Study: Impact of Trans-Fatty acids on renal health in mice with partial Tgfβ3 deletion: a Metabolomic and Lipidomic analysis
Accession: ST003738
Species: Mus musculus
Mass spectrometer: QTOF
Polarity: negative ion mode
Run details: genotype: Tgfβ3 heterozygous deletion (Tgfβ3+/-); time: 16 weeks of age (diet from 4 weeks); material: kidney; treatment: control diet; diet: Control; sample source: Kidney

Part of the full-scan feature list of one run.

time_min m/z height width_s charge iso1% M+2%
25.96 762.951 1.7e3 102 - - -
25.96 372.900 1.4e3 508 - - -
25.96 330.896 1.3e3 137 - - -
25.96 303.883 1.2e3 193 - - -
25.96 912.940 1.0e3 174 - - -
25.96 806.967 1.0e3 43 - - -
25.96 412.980 9.6e2 36 - - -
25.98 462.975 1.4e3 93 - - -
25.98 246.936 1.1e3 173 - - -
25.98 376.927 1.0e3 66 - - -
25.98 476.830 1.0e3 84 - - -
26.00 99.946 2.1e3 518 - - -
26.00 712.837 1.0e3 24 - - -
26.01 362.942 1.7e3 636 - - -
26.01 233.944 1.0e3 19 - - -
26.03 143.937 1.8e3 67 - - -
26.03 276.896 1.2e3 15 - - -
26.03 340.858 1.1e3 37 - - -
26.03 428.976 1.1e3 30 - - -
26.05 324.888 1.6e3 49 - - -
26.05 219.952 1.1e3 8 - - -
26.05 384.863 1.1e3 206 - - -
26.06 90.905 2.8e3 514 - - -
26.06 644.850 9.8e2 227 - - -
26.06 248.889 9.7e2 11 - - -
26.10 248.937 1.2e3 90 - - -
26.13 336.862 1.9e3 5 - - -
26.15 310.962 1.2e3 24 - - -
26.16 225.915 1.1e3 9 - - -
26.16 184.920 1.1e3 54 - - -
26.16 339.988 9.7e2 17 - - -
26.18 254.934 1.5e3 16 - - -
26.21 236.929 1.3e3 52 - - -
26.21 291.884 1.2e3 217 - - -
26.23 328.955 1.1e3 10 - - -
26.23 118.897 1.0e3 28 - - -
26.25 373.954 2.9e3 15 1 28 41
26.25 355.029 1.0e3 18 - - -
26.26 606.038 1.1e3 21 - - -
26.26 262.912 1.0e3 56 - - -
26.26 324.991 1.0e3 22 - - -
26.28 270.977 1.3e3 61 - - -
26.28 336.877 1.2e3 10 - - -
26.30 276.899 1.0e3 25 - - -
26.31 219.951 1.4e3 34 - - -
26.31 340.857 1.2e3 238 - - -
26.31 178.911 1.0e3 32 - - -
26.33 305.862 1.2e3 32 - - -
26.33 267.934 1.1e3 20 - - -
26.35 336.868 1.3e3 13 - - -
26.36 151.895 1.0e3 92 - - -
26.36 250.982 1.0e3 44 - - -
26.38 900.948 1.4e3 724 - - -
26.38 706.958 1.0e3 134 - - -
26.41 426.970 2.0e3 352 - - -
26.41 666.836 1.4e3 245 - - -
26.41 248.887 1.1e3 38 - - -
26.41 507.874 9.7e2 24 - - -
26.41 734.825 9.6e2 77 - - -
26.43 336.859 1.7e3 16 - - -
26.43 174.997 1.2e3 149 - - -
26.43 290.935 9.8e2 61 - - -
26.45 191.931 1.5e3 29 - - -
26.45 688.955 1.2e3 327 - - -
26.45 367.903 9.8e2 38 - - -
26.48 188.933 1.7e3 46 - - -
26.50 233.944 1.0e3 18 - - -
26.50 412.980 1.0e3 51 - - -
26.53 303.862 9.7e2 28 - - -
26.58 606.038 1.3e3 23 - - -
26.58 250.941 9.7e2 40 - - -
26.60 116.986 1.5e3 74 - - -
26.60 328.956 1.1e3 19 - - -
26.61 373.953 2.6e3 18 1 30 49
26.61 254.934 1.7e3 22 - - -
26.61 355.028 1.6e3 18 - - -
26.61 680.056 1.2e3 48 - - -
26.63 330.896 1.4e3 112 - - -
26.63 166.923 1.3e3 273 - - -
26.63 608.806 1.0e3 94 - - -
26.65 370.002 1.1e3 49 - - -
26.68 180.901 3.8e3 422 - - -
26.68 148.951 1.3e3 32 - - -
26.70 118.943 1.4e3 461 - - -
26.70 92.903 1.3e3 642 - - -
26.71 233.942 1.2e3 16 - - -
26.71 191.001 1.0e3 76 - - -
26.73 93.909 3.7e3 486 - - -
26.73 995.938 2.1e3 770 - - -
26.73 295.989 1.0e3 32 - - -
26.76 191.931 1.8e3 96 - - -
26.76 290.985 1.1e3 15 - - -
26.76 141.889 9.7e2 38 - - -
26.78 1049.934 1.1e3 26 - - -
26.78 228.964 9.8e2 15 - - -
26.81 116.986 1.5e3 12 - - -
26.81 207.920 1.4e3 296 - - -
26.81 310.860 1.1e3 186 - - -
26.83 262.858 3.5e3 704 - - -
26.83 200.986 1.2e3 32 - - -
